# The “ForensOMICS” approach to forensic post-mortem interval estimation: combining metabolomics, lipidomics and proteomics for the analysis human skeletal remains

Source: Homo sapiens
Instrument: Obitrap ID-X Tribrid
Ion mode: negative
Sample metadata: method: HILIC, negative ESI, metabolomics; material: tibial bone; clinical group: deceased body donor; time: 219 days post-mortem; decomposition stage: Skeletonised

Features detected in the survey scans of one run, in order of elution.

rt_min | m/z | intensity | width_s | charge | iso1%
4.36 | 1097.648 | 3.9e4 | 5 | 1 | 59
4.36 | 1011.730 | 3.6e4 | 9 | 1 | 52
4.36 | 882.542 | 3.0e4 | 5 | - | -
4.36 | 380.861 | 3.0e4 | 28 | - | -
4.37 | 1087.621 | 4.2e4 | 7 | 1 | 71
4.37 | 719.481 | 3.4e4 | 8 | - | -
4.37 | 536.474 | 2.8e4 | 10 | - | -
4.39 | 618.474 | 1.2e5 | 7 | - | -
4.39 | 1051.624 | 7.4e4 | 9 | 1 | 97
4.39 | 1036.636 | 5.2e4 | 5 | - | -
4.40 | 507.367 | 2.7e4 | 7 | 1 | 53
4.41 | 1025.605 | 1.2e5 | 6 | 1 | 66
4.41 | 756.561 | 7.0e4 | 7 | 1 | 54
4.41 | 1089.680 | 6.5e4 | 8 | - | -
4.41 | 451.413 | 5.6e4 | 8 | 1 | 41
4.41 | 1149.610 | 3.4e4 | 7 | - | -
4.41 | 611.498 | 3.0e4 | 4 | - | -
4.42 | 535.471 | 6.5e4 | 11 | - | -
4.43 | 459.325 | 8.1e4 | 6 | 1 | 41
4.44 | 1063.662 | 6.4e4 | 10 | 1 | 93
4.44 | 1177.640 | 5.4e4 | 9 | 1 | 62
4.44 | 789.538 | 3.9e4 | 5 | - | -
4.44 | 645.459 | 3.9e4 | 6 | 1 | 53
4.44 | 1150.613 | 3.5e4 | 5 | - | -
4.44 | 1053.633 | 1.4e5 | 8 | 1 | 67
4.44 | 398.370 | 6.3e4 | 22 | - | -
4.44 | 455.372 | 5.7e4 | 5 | - | -
4.44 | 1082.654 | 4.1e4 | 8 | - | -
4.44 | 1189.642 | 3.6e4 | 18 | 1 | 84
4.44 | 1106.672 | 3.1e4 | 5 | - | -
4.45 | 661.465 | 3.5e4 | 5 | - | -
4.46 | 633.494 | 4.8e4 | 9 | - | -
4.47 | 904.551 | 4.2e4 | 12 | - | -
4.47 | 665.484 | 3.2e4 | 7 | - | -
4.48 | 779.543 | 7.2e4 | 9 | - | -
4.48 | 1111.650 | 4.7e4 | 11 | 1 | 64
4.48 | 605.403 | 3.6e4 | 7 | - | -
4.49 | 632.490 | 1.3e5 | 8 | - | -
4.49 | 789.571 | 1.1e5 | 15 | - | -
4.49 | 705.468 | 7.9e4 | 7 | 1 | 42
4.49 | 625.150 | 3.5e4 | 13 | - | -
4.49 | 1121.669 | 3.1e4 | 7 | 1 | 69
4.49 | 953.209 | 2.8e4 | 6 | 1 | 83
4.50 | 1049.640 | 1.2e5 | 16 | 1 | 66
4.50 | 1069.637 | 3.5e4 | 12 | - | -
4.50 | 627.444 | 2.9e4 | 23 | - | -
4.51 | 539.466 | 7.5e4 | 9 | 1 | 42
4.52 | 903.548 | 6.2e4 | 12 | - | -
4.52 | 790.574 | 6.0e4 | 9 | - | -
4.52 | 761.456 | 4.0e4 | 6 | - | -
4.52 | 806.563 | 2.8e4 | 15 | - | -
4.53 | 536.503 | 1.6e5 | 6 | 1 | 40
4.53 | 657.402 | 6.8e4 | 53 | - | -
4.53 | 819.548 | 6.1e4 | 7 | 1 | 55
4.54 | 741.526 | 4.8e4 | 6 | - | -
4.56 | 1104.705 | 1.6e5 | 6 | 1 | 53
4.56 | 1068.728 | 9.3e4 | 6 | 1 | 70
4.56 | 751.556 | 8.9e4 | 7 | 1 | 37
4.56 | 1131.724 | 8.3e4 | 8 | 1 | 76
4.56 | 1114.734 | 6.7e4 | 7 | 1 | 61
4.56 | 865.532 | 3.7e4 | 6 | 1 | 58
4.56 | 460.378 | 2.9e4 | 7 | - | -
4.58 | 643.420 | 3.1e4 | 7 | - | -
4.58 | 1127.653 | 2.8e4 | 6 | 1 | 87
4.59 | 639.493 | 6.3e4 | 7 | 1 | 43
4.59 | 1130.721 | 5.4e4 | 6 | - | -
4.59 | 728.515 | 5.3e4 | 5 | - | -
4.59 | 564.461 | 4.9e4 | 7 | 1 | 54
4.59 | 593.403 | 4.3e4 | 8 | 1 | 52
4.59 | 1094.744 | 3.5e4 | 11 | - | -
4.59 | 1112.665 | 2.7e4 | 5 | - | -
4.60 | 581.512 | 6.5e4 | 6 | 1 | 53
4.60 | 1101.636 | 3.9e4 | 6 | 1 | 75
4.60 | 1133.727 | 2.9e4 | 7 | - | -
4.61 | 647.474 | 4.6e4 | 7 | - | -
4.61 | 799.566 | 3.3e4 | 9 | 1 | 53
4.62 | 1039.621 | 1.5e5 | 10 | 1 | 71
4.62 | 1164.629 | 3.6e4 | 7 | - | -
4.62 | 1123.665 | 3.5e4 | 8 | 1 | 73
4.63 | 646.505 | 4.0e4 | 7 | - | -
4.63 | 1051.654 | 3.2e4 | 4 | - | -
4.63 | 607.327 | 3.2e4 | 9 | - | -
4.64 | 469.378 | 8.5e4 | 6 | 1 | 44
4.64 | 522.320 | 6.1e4 | 5 | - | -
4.65 | 562.518 | 1.1e5 | 14 | 1 | 38
4.65 | 619.307 | 1.1e5 | 5 | 1 | 55
4.65 | 466.300 | 7.6e4 | 67 | 1 | 45
4.65 | 719.484 | 4.7e4 | 7 | 1 | 64
4.67 | 1035.703 | 1.3e5 | 7 | 1 | 61
4.67 | 1163.626 | 4.9e4 | 10 | - | -
4.67 | 739.585 | 2.9e4 | 10 | - | -
4.67 | 523.324 | 2.8e4 | 4 | - | -
4.67 | 559.518 | 1.4e5 | 8 | 1 | 38
4.67 | 1025.674 | 6.6e4 | 8 | 1 | 79
4.67 | 587.433 | 4.6e4 | 6 | 1 | 37
4.70 | 589.448 | 3.7e4 | 7 | - | -
4.70 | 491.248 | 3.6e4 | 10 | - | -
4.70 | 383.144 | 3.0e4 | 72 | - | -
4.70 | 1077.675 | 2.9e4 | 11 | - | -
4.71 | 382.309 | 1.6e5 | 6 | 1 | 28
4.72 | 807.500 | 8.8e4 | 6 | 1 | 56
4.72 | 656.823 | 3.7e4 | 59 | - | -
4.72 | 537.486 | 3.1e4 | 7 | - | -
4.73 | 642.475 | 9.6e4 | 7 | 1 | 50
4.73 | 1157.670 | 5.0e4 | 7 | 1 | 70
4.74 | 1106.671 | 1.3e5 | 8 | 1 | 66
4.74 | 1017.659 | 6.1e4 | 6 | 1 | 82
4.74 | 1131.652 | 5.1e4 | 4 | - | -
4.74 | 563.501 | 3.9e4 | 38 | 1 | 52
4.75 | 644.490 | 8.8e4 | 7 | - | -
4.75 | 1043.676 | 3.8e4 | 6 | 1 | 83
4.76 | 461.304 | 3.3e4 | 5 | 1 | 43
4.78 | 645.493 | 4.6e4 | 7 | - | -
4.79 | 824.563 | 7.3e4 | 9 | - | -
4.79 | 577.481 | 3.8e4 | 21 | - | -
4.79 | 606.414 | 2.9e4 | 4 | - | -
4.79 | 611.498 | 2.7e4 | 7 | - | -
4.80 | 752.559 | 6.9e4 | 6 | - | -
4.81 | 803.554 | 1.4e5 | 7 | 1 | 50
4.81 | 552.461 | 5.5e4 | 6 | 1 | 32
4.81 | 819.543 | 3.7e4 | 6 | 1 | 48
4.83 | 865.532 | 9.5e4 | 6 | 1 | 54
4.83 | 844.667 | 8.7e4 | 7 | 1 | 56
4.83 | 1196.736 | 7.8e4 | 7 | 1 | 62
4.83 | 730.510 | 3.6e4 | 11 | - | -
4.83 | 1167.761 | 3.6e4 | 5 | 1 | 67
4.84 | 1128.749 | 1.6e5 | 7 | 1 | 74
4.84 | 751.556 | 1.4e5 | 6 | - | -
4.84 | 891.548 | 1.2e5 | 7 | 1 | 60
4.84 | 741.527 | 8.9e4 | 6 | 1 | 47
4.84 | 845.558 | 4.6e4 | 7 | 1 | 62
4.84 | 625.513 | 3.1e4 | 7 | - | -
4.85 | 625.430 | 1.5e5 | 49 | 1 | 43
4.85 | 767.543 | 1.4e5 | 7 | 1 | 71
4.85 | 658.506 | 1.1e5 | 6 | 1 | 43
4.85 | 412.121 | 7.1e4 | 104 | - | -
4.85 | 646.506 | 6.7e4 | 7 | 1 | 52
4.85 | 1144.735 | 6.7e4 | 7 | - | -
4.85 | 1108.759 | 5.1e4 | 6 | 1 | 68
4.85 | 779.578 | 3.7e4 | 8 | - | -
4.85 | 606.321 | 3.7e4 | 6 | - | -
4.86 | 724.809 | 2.9e4 | 33 | - | -
4.87 | 794.562 | 6.4e4 | 7 | 1 | 45
4.88 | 1154.765 | 3.5e4 | 8 | - | -
4.89 | 778.575 | 1.2e5 | 8 | - | -
4.89 | 524.357 | 6.5e4 | 6 | 1 | 29
4.89 | 497.338 | 6.4e4 | 6 | 1 | 30
4.89 | 621.343 | 5.6e4 | 5 | 1 | 50
4.90 | 735.526 | 4.4e4 | 6 | 1 | 42
4.90 | 1154.670 | 4.4e4 | 7 | 1 | 86
4.90 | 732.437 | 3.1e4 | 6 | - | -
4.90 | 610.502 | 2.7e4 | 11 | - | -
4.90 | 1137.680 | 1.4e5 | 7 | 1 | 79
4.90 | 851.517 | 1.2e5 | 6 | 1 | 64
4.90 | 879.537 | 6.2e4 | 8 | - | -
4.90 | 805.526 | 5.5e4 | 4 | - | -
4.90 | 802.567 | 5.4e4 | 7 | - | -
4.90 | 832.547 | 5.1e4 | 8 | - | -
4.90 | 631.387 | 4.4e4 | 49 | 1 | 41
4.90 | 663.566 | 3.8e4 | 8 | - | -
4.90 | 776.551 | 3.4e4 | 6 | - | -
4.90 | 453.429 | 3.3e4 | 6 | - | -
4.91 | 780.546 | 1.5e5 | 8 | 1 | 47
4.92 | 505.331 | 3.9e4 | 7 | - | -
4.93 | 831.543 | 1.1e5 | 8 | - | -
4.93 | 396.289 | 8.7e4 | 6 | 1 | 28
4.93 | 614.479 | 3.8e4 | 8 | - | -
4.94 | 1065.650 | 5.8e4 | 8 | - | -
4.94 | 627.401 | 4.9e4 | 6 | 1 | 49
4.94 | 474.339 | 4.7e4 | 6 | 1 | 42
4.95 | 525.450 | 9.9e4 | 7 | 1 | 35
4.95 | 1091.674 | 6.6e4 | 9 | - | -
4.95 | 654.420 | 4.4e4 | 6 | - | -
4.95 | 585.390 | 3.0e4 | 7 | - | -
4.96 | 411.382 | 1.1e5 | 24 | 1 | 34
4.96 | 596.423 | 4.8e4 | 7 | - | -
4.96 | 1057.690 | 4.5e4 | 7 | - | -
4.96 | 657.493 | 3.3e4 | 3 | - | -
4.96 | 607.419 | 2.8e4 | 5 | - | -
4.97 | 656.490 | 4.2e4 | 5 | - | -
4.97 | 1171.685 | 4.2e4 | 9 | 1 | 87
4.98 | 824.562 | 1.4e5 | 7 | 1 | 52
4.98 | 1092.674 | 3.7e4 | 6 | - | -
4.99 | 595.419 | 1.2e5 | 7 | - | -
4.99 | 1120.688 | 1.1e5 | 8 | 1 | 72
4.99 | 1064.649 | 1.0e5 | 7 | - | -
4.99 | 1145.667 | 4.6e4 | 8 | 1 | 82
4.99 | 1036.704 | 4.5e4 | 10 | - | -
4.99 | 789.480 | 3.7e4 | 7 | - | -
4.99 | 1058.691 | 3.5e4 | 5 | - | -
4.99 | 1116.692 | 3.1e4 | 6 | - | -
5.00 | 721.494 | 8.5e4 | 8 | 1 | 43
5.00 | 1031.675 | 6.6e4 | 10 | 1 | 86
5.00 | 649.490 | 5.6e4 | 7 | - | -
5.00 | 833.515 | 2.9e4 | 16 | - | -
5.02 | 746.503 | 4.7e4 | 8 | - | -
5.02 | 755.351 | 2.9e4 | 47 | - | -
5.03 | 619.419 | 4.5e4 | 6 | - | -
5.04 | 821.515 | 4.1e4 | 10 | 1 | 52
5.05 | 779.542 | 4.8e4 | 9 | - | -
